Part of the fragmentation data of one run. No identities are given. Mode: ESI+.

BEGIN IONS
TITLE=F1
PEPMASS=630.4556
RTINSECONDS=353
103.0796 142
117.0942 77
131.0740 999
132.0772 62
189.1153 122
247.1588 51
563.3755 608
END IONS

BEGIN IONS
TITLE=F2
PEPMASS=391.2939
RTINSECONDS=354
107.0898 106
119.0898 92
133.1050 122
145.1051 599
147.1205 180
149.1362 236
159.1207 165
161.1359 114
199.1515 230
201.1673 176
213.1669 180
215.1828 221
227.1819 128
309.2600 999
310.2633 242
337.2549 230
355.2651 534
356.2685 137
END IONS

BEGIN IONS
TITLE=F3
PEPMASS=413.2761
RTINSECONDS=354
107.0896 380
109.1061 378
133.1036 579
135.1221 434
145.1045 419
147.1201 458
149.1376 501
159.1195 653
161.1351 487
173.1357 372
215.1826 444
355.2650 630
357.2776 873
392.2496 411
392.7527 801
401.2558 576
401.7549 612
411.2216 999
END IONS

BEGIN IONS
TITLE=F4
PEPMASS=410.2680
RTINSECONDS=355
145.1053 269
147.1204 141
149.1368 231
159.1199 116
161.1345 160
199.1513 183
215.1804 176
309.2606 999
310.2622 207
337.2557 317
355.2658 893
356.2689 202
357.2812 126
373.2774 219
392.2486 144
392.7524 121
401.2548 187
401.7576 109
END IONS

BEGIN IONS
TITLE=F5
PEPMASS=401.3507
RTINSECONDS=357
95.0906 294
109.1058 283
119.0910 411
121.1049 378
133.1050 480
135.1195 498
145.1052 269
147.1205 667
149.1368 423
159.1198 330
161.1359 728
175.1521 301
189.1660 298
201.1668 565
215.1833 315
365.3227 366
383.3333 999
384.3363 257
END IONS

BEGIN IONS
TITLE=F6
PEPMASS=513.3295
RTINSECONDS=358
124.0434 58
135.1197 50
151.0800 49
162.0568 50
221.1299 111
355.2643 59
429.2305 69
431.2458 67
445.2284 126
446.2308 57
447.2402 147
449.2550 96
463.2361 56
465.2532 208
466.2544 60
467.2657 45
495.3091 57
511.3033 999
END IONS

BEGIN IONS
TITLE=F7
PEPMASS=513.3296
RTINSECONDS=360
107.0894 61
119.0881 62
124.0418 83
151.0784 100
161.1380 55
221.1278 72
282.0303 79
327.1938 56
355.2654 144
411.2160 85
429.2335 136
447.2412 374
448.2470 94
449.2635 83
465.2519 296
466.2537 87
467.2738 69
511.3019 999
END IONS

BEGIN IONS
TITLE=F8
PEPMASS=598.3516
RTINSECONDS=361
146.0638 871
147.0665 87
159.1184 43
162.0583 939
163.0632 93
190.0529 882
191.0549 96
208.0635 996
209.0674 103
245.1556 58
337.2560 82
355.2648 999
356.2693 303
462.2709 61
END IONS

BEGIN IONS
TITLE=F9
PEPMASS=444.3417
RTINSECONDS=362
85.0331 999
95.0895 123
109.1056 194
123.1215 131
133.1053 140
135.1210 225
144.1059 356
147.1212 137
149.1368 192
151.0788 542
191.1110 442
205.1982 161
223.2077 262
269.2158 152
287.2248 632
325.2369 339
326.2443 119
353.2357 164
END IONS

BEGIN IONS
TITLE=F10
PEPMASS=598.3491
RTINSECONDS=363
146.0638 544
147.0666 55
162.0587 999
163.0628 97
190.0532 609
191.0565 56
208.0640 943
209.0679 93
245.1576 57
337.2559 47
355.2656 880
356.2677 249
462.2690 48
END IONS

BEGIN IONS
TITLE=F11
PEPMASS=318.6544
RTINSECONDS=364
105.0743 116
107.0895 116
145.1044 158
159.1204 121
171.1242 117
185.1372 173
199.1512 127
203.9989 189
210.0470 126
220.0316 178
222.0124 199
238.0400 370
246.0094 196
256.0499 253
264.0204 496
282.0325 999
283.0335 132
300.0405 163
END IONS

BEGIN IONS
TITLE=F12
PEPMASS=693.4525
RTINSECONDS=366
131.0743 56
351.2549 49
367.2493 59
621.4197 999
622.4233 288
623.4271 87
END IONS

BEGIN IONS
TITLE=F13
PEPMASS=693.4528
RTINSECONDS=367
131.0746 66
621.4197 999
622.4238 302
623.4246 82
END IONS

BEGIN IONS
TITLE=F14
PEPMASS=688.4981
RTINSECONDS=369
103.0797 122
117.0954 97
131.0743 999
132.0772 67
175.1358 68
189.1166 118
247.1585 65
621.4186 376
622.4220 41
688.4886 49
END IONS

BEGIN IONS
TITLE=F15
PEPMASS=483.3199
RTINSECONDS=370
85.0330 91
109.1044 100
123.0528 88
151.0766 93
161.0993 89
184.0742 94
201.1668 81
207.1052 104
305.2483 90
333.2422 106
357.2804 96
435.2469 89
437.2648 345
438.2664 165
445.2958 93
449.2636 116
465.2969 95
481.2942 999
END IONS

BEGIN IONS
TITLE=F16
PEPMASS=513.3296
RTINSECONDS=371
118.0905 224
124.0438 198
125.0438 52
133.1049 44
158.1021 57
184.0771 77
271.1839 88
355.2606 71
357.2777 89
391.1104 84
413.2403 77
415.2837 94
431.2506 234
449.2601 369
467.2698 193
476.3010 110
495.3104 80
511.3048 999
END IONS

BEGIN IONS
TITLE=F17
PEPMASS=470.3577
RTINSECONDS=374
85.0334 979
95.0900 172
107.0894 133
109.1049 156
121.1052 431
135.1199 444
144.1057 291
147.1195 171
149.1359 184
161.1358 186
165.1313 127
175.1529 130
241.1954 126
259.2083 209
277.2188 999
278.2224 260
361.2388 234
379.2488 282
END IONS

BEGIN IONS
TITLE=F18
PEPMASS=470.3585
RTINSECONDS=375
81.0751 109
85.0336 999
93.0741 92
95.0906 97
107.0899 112
121.1054 270
133.1052 106
135.1203 242
144.1055 240
145.1074 114
147.1205 113
149.1353 136
161.1358 114
259.2085 121
277.2183 546
278.2220 154
361.2382 185
379.2490 224
END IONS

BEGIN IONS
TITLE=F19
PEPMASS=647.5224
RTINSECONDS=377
95.0901 41
109.1046 65
137.1368 41
243.2139 59
261.2237 204
262.2284 52
279.2350 999
280.2385 204
297.2452 292
298.2465 64
357.2821 43
END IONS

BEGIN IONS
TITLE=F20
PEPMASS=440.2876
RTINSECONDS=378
116.0749 128
121.1050 175
133.1050 228
135.1204 200
147.1216 207
149.1006 200
151.0799 122
158.0968 197
165.0935 128
171.1225 136
191.1092 141
215.1847 121
268.2669 170
299.2615 999
300.2654 207
357.2857 216
437.3506 475
438.3550 237
END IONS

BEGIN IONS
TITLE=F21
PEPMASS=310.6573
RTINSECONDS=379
105.0735 87
119.0883 151
123.0487 186
133.1054 81
145.1054 86
159.1221 106
185.1349 94
186.0269 129
202.0203 185
204.0365 136
220.0322 287
222.0462 196
230.0145 191
238.0416 452
240.0583 211
248.0253 507
266.0362 999
284.0477 82
END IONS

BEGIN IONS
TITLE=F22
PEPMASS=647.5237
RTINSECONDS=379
95.0896 59
109.1046 45
123.1212 62
161.1352 43
243.2136 74
261.2235 211
279.2346 999
280.2371 222
297.2445 314
298.2467 48
END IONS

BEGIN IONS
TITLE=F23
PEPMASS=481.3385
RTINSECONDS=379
95.0913 76
135.1194 75
149.0998 85
151.0796 92
161.1391 59
184.0775 286
306.2815 999
307.2845 463
315.2328 85
357.2783 61
397.2715 145
409.3190 85
432.2485 80
437.2678 262
438.2711 67
449.2621 98
450.2632 131
479.2758 229
END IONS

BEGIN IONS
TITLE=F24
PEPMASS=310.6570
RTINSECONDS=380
123.0477 447
145.1041 182
147.1201 145
159.1205 160
161.1367 94
186.0251 162
202.0210 241
204.0363 111
220.0309 387
222.0461 204
230.0142 227
238.0421 405
239.1848 94
240.0571 295
248.0262 706
266.0357 999
267.0381 131
284.0462 176
END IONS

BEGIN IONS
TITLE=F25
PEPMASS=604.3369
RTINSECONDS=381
146.0639 42
192.0685 52
214.0504 999
215.0529 126
355.2653 53
357.2793 51
413.2667 321
414.2719 83
END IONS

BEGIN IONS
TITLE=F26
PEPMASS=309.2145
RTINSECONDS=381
107.0909 93
119.0886 98
123.0482 484
171.1201 91
184.0117 113
186.0251 173
202.0197 236
204.0351 98
213.1659 87
220.0311 285
222.0476 241
230.0138 249
238.0419 399
240.0582 201
248.0261 561
266.0358 999
267.0395 158
284.0461 128
END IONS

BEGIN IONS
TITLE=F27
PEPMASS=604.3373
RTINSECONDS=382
165.0937 62
192.0683 44
214.0503 999
215.0541 106
355.2653 40
413.2673 328
414.2704 107
END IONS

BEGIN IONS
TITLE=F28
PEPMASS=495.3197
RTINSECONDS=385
121.1041 323
131.0750 479
135.1204 415
165.0944 828
177.0935 376
184.0784 861
259.1428 386
317.2503 371
327.1942 999
328.2021 340
333.2432 747
355.1880 360
367.2192 362
411.2532 834
461.2898 694
461.7956 448
493.2753 340
493.3124 360
END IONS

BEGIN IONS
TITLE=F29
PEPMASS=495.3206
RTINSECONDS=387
95.0900 171
104.1109 232
107.0915 209
109.1053 137
165.0946 503
166.0979 257
184.0750 425
191.1065 143
327.1952 407
333.2401 286
342.1810 150
355.1875 222
411.2508 999
412.2556 257
461.2994 331
478.3046 130
493.2555 148
493.3188 147
END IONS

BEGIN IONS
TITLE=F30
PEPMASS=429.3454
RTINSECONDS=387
107.0888 208
133.1050 183
135.1201 157
145.1059 268
147.1201 246
159.1206 255
161.1360 160
199.1503 143
201.1650 153
213.1660 166
227.1831 203
253.2000 164
255.2145 220
303.2330 163
409.3106 175
411.3280 999
412.3312 402
427.2338 160
END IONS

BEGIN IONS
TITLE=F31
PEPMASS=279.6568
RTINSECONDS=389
86.1013 145
95.0891 92
104.1119 495
112.9950 177
118.9257 103
125.0022 225
131.0059 236
136.9351 365
149.0191 142
154.9457 192
162.9503 115
172.9564 139
180.9613 216
184.0765 999
198.9701 240
210.9720 115
216.9818 202
228.9833 93
END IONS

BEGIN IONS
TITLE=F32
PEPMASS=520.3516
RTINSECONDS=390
86.1014 51
104.1115 222
125.0037 63
184.0768 999
185.0796 61
502.3307 41
END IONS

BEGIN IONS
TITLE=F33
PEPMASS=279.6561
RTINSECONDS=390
81.0754 115
86.1012 107
95.0900 107
104.1116 513
112.9953 300
125.0040 311
131.0052 217
136.9347 375
149.0203 168
154.9454 268
162.9496 200
172.9558 195
180.9604 260
184.0767 999
198.9711 265
210.9728 129
216.9814 230
228.9812 117
END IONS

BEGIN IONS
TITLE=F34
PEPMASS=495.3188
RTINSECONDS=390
95.0905 58
147.1216 111
165.0941 213
179.0757 59
184.0756 51
191.1075 52
222.1332 64
327.1951 538
328.1960 183
333.2456 78
355.1909 287
393.2421 62
395.2233 54
411.2528 999
412.2566 328
477.3011 185
478.3100 57
493.2888 67
END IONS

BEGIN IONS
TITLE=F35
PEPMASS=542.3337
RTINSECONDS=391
86.1020 63
104.1111 392
146.9853 172
166.0902 43
184.0780 154
337.2775 126
338.2780 43
483.2501 999
484.2531 270
END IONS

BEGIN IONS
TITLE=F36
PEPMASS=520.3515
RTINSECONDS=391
86.1011 47
104.1114 241
125.0036 62
184.0766 999
185.0799 58
END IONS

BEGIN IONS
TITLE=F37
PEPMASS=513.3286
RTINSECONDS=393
493.2900 63
511.3039 999
END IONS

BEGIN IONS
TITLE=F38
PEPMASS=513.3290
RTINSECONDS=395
493.2963 49
511.3049 999
END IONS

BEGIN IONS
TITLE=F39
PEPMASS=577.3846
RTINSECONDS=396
97.0685 113
109.0692 174
141.0217 464
147.1204 68
159.0329 144
203.1444 98
229.1644 61
231.1744 61
257.1932 314
258.1952 80
271.2072 176
299.2415 65
365.3229 161
366.3282 63
383.3333 999
384.3368 328
401.3435 333
402.3496 119
END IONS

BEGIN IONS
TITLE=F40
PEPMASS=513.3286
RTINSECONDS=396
131.0751 96
493.2906 64
494.3012 51
511.3039 999
END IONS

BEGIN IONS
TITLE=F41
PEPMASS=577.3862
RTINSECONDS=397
97.0704 145
109.0693 149
119.0893 50
141.0228 442
149.0992 58
159.0331 85
185.1339 73
203.1465 62
253.1990 63
257.1927 263
258.1973 89
271.2094 127
299.2396 55
365.3224 142
383.3321 999
384.3379 337
401.3436 237
402.3457 87
END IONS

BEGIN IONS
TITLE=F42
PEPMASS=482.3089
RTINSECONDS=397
103.0811 142
131.0735 273
135.1228 139
149.1015 201
189.1264 185
201.0999 195
230.1184 126
259.1402 130
308.2962 999
309.3027 227
411.3247 138
446.2871 668
446.7924 405
447.2888 132
463.2869 179
465.2922 132
479.2792 270
480.2841 221
END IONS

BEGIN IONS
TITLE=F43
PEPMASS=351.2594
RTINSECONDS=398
91.0603 76
98.9797 158
107.0891 92
121.0311 198
123.0460 154
150.0583 106
165.0943 83
179.0422 90
197.0495 175
274.0940 115
325.2063 202
333.1726 99
349.1900 89
349.2363 999
END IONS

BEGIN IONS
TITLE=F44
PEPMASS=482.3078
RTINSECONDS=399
103.0801 64
126.0262 60
131.0765 89
149.1028 45
165.0938 77
189.1311 61
201.0981 117
259.1388 50
308.2967 999
309.2998 253
333.2410 86
446.2884 252
446.7927 193
447.2907 55
463.2850 53
464.2859 44
479.2840 73
480.2729 51
END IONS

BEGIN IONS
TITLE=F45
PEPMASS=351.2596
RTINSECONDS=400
95.0913 46
109.1058 112
121.0330 71
121.1059 50
123.0483 999
124.0516 88
133.1021 78
135.1171 44
137.0637 71
151.0405 50
165.0939 46
274.0935 79
305.2514 60
311.1872 55
325.2085 47
333.2430 164
349.1897 59
349.2379 400
END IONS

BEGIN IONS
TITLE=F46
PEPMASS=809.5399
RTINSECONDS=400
131.0748 595
483.3099 257
737.5038 999
738.5062 345
END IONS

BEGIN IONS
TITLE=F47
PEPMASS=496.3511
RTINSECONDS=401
86.1011 42
104.1112 207
125.0037 61
184.0767 999
185.0802 67
313.2745 47
END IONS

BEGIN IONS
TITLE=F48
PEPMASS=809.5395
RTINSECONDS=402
131.0743 418
483.3097 234
737.5038 999
738.5066 396
END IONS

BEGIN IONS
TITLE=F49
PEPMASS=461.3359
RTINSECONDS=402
81.0749 53
95.0914 85
121.1055 56
123.1189 50
135.1199 88
147.1209 67
149.1005 116
151.0789 999
152.0821 136
159.1198 84
165.0930 56
175.1475 52
177.0950 83
189.1300 84
191.1100 302
192.1122 56
205.1230 122
255.2147 53
END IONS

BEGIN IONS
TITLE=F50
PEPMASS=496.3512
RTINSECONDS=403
86.1014 56
104.1114 233
125.0035 76
184.0765 999
185.0797 66
313.2764 44
END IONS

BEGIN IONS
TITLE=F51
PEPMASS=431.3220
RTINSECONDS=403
95.0906 145
106.0534 507
116.0397 132
123.1207 97
133.1051 109
135.1212 108
145.0645 999
145.1048 132
149.1374 99
163.0742 161
241.1954 123
251.2401 185
280.2661 371
298.2744 110
307.2632 203
308.1506 132
326.2724 102
407.2137 108
END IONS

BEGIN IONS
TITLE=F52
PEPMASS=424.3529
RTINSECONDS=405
85.0338 999
93.0739 110
95.0904 145
107.0908 140
109.1046 128
119.0900 219
133.1042 133
144.1063 292
149.0995 248
151.0790 350
161.1349 124
165.0946 201
189.1313 150
191.1129 150
317.1831 282
335.1916 928
353.2010 726
354.2086 134
END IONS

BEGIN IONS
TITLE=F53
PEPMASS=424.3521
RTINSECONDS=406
85.0325 898
95.0884 286
135.1196 408
144.1062 478
145.1056 515
147.1195 346
149.1003 962
151.0791 606
161.1385 297
189.1327 363
191.1095 328
309.2596 999
310.2616 288
335.1904 981
336.1904 289
353.1991 546
355.2683 608
369.2808 340
END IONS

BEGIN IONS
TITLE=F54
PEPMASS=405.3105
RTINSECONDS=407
133.1051 140
145.1052 646
147.1214 190
149.1358 322
159.1203 188
161.1364 206
187.1519 143
199.1518 196
201.1674 227
213.1668 275
215.1835 309
309.2603 999
310.2639 337
337.2550 222
355.2663 622
356.2697 141
369.2796 310
373.2784 125
END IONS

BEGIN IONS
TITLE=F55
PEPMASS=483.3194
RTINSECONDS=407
137.0993 30
165.0927 51
308.2985 95
309.3012 34
333.2432 91
339.2870 91
350.2431 34
353.1961 39
411.3624 31
427.2914 54
441.3419 32
480.2749 97
481.2958 288
483.3162 999
END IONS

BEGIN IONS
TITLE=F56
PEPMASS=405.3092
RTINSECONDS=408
119.0902 98
133.1049 177
145.1057 492
147.1215 180
149.1359 225
159.1202 197
161.1384 94
199.1527 217
201.1673 161
213.1685 218
215.1833 284
227.1827 124
309.2598 999
310.2655 283
337.2563 194
355.2667 460
356.2708 115
369.2835 205
END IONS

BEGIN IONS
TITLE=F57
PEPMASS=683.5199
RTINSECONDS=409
680.4192 380
681.4208 460
681.4848 999
END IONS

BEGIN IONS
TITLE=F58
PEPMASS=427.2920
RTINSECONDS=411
85.0340 460
95.0908 256
145.1042 258
147.1188 172
149.0987 437
151.0793 338
165.0941 981
184.0763 300
189.1332 268
191.1088 277
205.1250 179
337.2092 999
338.2164 222
355.2156 595
356.2228 449
424.3460 332
425.2726 230
425.3486 210
END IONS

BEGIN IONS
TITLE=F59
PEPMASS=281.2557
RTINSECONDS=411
69.0761 203
79.0596 234
81.0750 575
83.0902 468
91.0593 270
93.0748 454
95.0901 999
97.1051 305
105.0737 352
107.0909 333
109.1053 663
119.0898 367
121.1056 384
123.1216 210
133.1051 484
135.1219 228
147.1213 343
149.1371 236
END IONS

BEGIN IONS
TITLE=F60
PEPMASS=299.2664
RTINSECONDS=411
79.0591 195
81.0753 554
83.0906 427
93.0744 324
95.0903 999
97.1061 410
105.0746 249
107.0897 308
109.1055 600
119.0894 284
121.1049 490
123.1206 208
133.1055 365
135.1211 357
147.1208 302
149.1358 207
161.1368 260
163.1513 181
END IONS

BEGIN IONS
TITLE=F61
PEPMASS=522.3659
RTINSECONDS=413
86.1015 44
104.1110 224
125.0043 46
184.0765 999
185.0801 71
339.2917 45
504.3446 42
522.3584 201
END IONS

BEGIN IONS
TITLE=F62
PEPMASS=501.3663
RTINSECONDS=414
131.0745 91
337.2721 45
350.2391 44
413.2010 47
443.2583 64
498.3304 77
498.3661 107
499.3748 999
END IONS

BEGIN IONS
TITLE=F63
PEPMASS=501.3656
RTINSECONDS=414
131.0735 75
443.2536 76
498.3635 147
499.3773 999
END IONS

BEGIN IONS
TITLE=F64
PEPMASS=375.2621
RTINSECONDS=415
93.0760 45
95.0896 50
123.0491 82
123.0853 50
151.0791 999
152.0814 123
163.0785 51
163.1162 40
177.0953 80
191.1088 204
192.1133 42
203.1112 40
337.2094 57
355.2165 52
END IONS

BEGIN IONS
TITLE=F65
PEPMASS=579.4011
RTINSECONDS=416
135.1212 92
141.0223 526
149.1351 78
159.0327 108
187.1508 97
201.1680 78
215.1813 75
241.1968 197
255.2139 175
259.2082 135
283.2432 86
367.3376 999
368.3411 317
369.3513 89
385.3482 553
386.3517 208
577.3593 310
577.8607 163
END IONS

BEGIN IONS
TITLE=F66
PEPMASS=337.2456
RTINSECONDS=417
123.0478 999
137.0634 48
163.0802 65
277.2179 53
305.2167 114
319.1947 96
END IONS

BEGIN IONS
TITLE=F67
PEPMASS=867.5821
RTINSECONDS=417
131.0744 999
132.0781 336
795.5495 719
796.5540 279
END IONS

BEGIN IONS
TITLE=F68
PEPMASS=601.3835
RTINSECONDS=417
135.1194 47
141.0224 45
163.0044 132
165.0939 199
181.0137 92
199.0250 999
200.0284 82
217.0348 547
369.3545 53
370.3559 43
425.3397 964
426.3444 350
427.3527 82
467.3528 41
599.3713 265
599.8741 185
END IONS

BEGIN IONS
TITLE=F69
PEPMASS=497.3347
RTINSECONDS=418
184.0767 97
495.3087 999
END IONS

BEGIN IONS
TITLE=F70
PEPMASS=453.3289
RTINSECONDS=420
81.0756 136
95.0913 185
107.0901 238
109.1061 298
115.0403 999
119.0888 140
123.0462 260
135.1182 131
137.0640 272
137.1372 128
149.1358 165
151.0799 148
165.0956 748
191.1114 163
198.1320 161
201.1659 146
205.1250 173
361.2720 203
END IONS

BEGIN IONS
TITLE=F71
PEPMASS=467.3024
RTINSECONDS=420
121.1043 161
123.0480 166
141.0973 164
147.1193 161
165.0939 259
167.0837 161
189.1329 200
191.1093 176
201.0979 172
239.1387 210
248.1431 174
292.3026 242
293.3013 174
315.2316 357
465.2530 161
465.3014 999
END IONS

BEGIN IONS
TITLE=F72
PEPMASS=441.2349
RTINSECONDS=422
107.0906 152
109.1056 177
123.1185 162
133.1048 111
135.1210 255
145.1045 212
147.1208 175
149.1008 123
159.1211 114
165.0940 999
175.1167 109
189.0932 162
189.1287 165
191.1130 121
201.1663 113
203.1144 118
205.1237 196
231.1460 117
END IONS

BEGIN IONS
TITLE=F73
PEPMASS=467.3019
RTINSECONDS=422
135.1217 478
149.1058 393
161.1345 335
165.0934 298
174.0941 268
189.1309 271
255.2178 345
257.1484 308
292.3047 464
301.1846 291
464.2960 261
465.2967 999
END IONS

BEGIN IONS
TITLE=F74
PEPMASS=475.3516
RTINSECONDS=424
93.0754 61
107.0908 63
109.1053 60
121.1054 80
123.1202 78
133.1062 80
135.1202 145
139.0282 78
149.0991 80
165.0948 999
166.0966 98
177.0949 75
189.1311 68
191.1081 76
203.1086 88
205.1249 189
231.1404 194
473.3165 63
END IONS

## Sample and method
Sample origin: Mus musculus
Mass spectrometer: impact
Infection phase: post
Method: LC-MS C18 positive ESI, maXis Impact
Latitude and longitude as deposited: 32.84 N, 117.26 W
Treatment: Trypanosoma cruzi infection (CL+Luc)
Health: Chagas disease (infected)
Time: day 7 post-infection
Extract: 50% methanol
Material: feces
Accession: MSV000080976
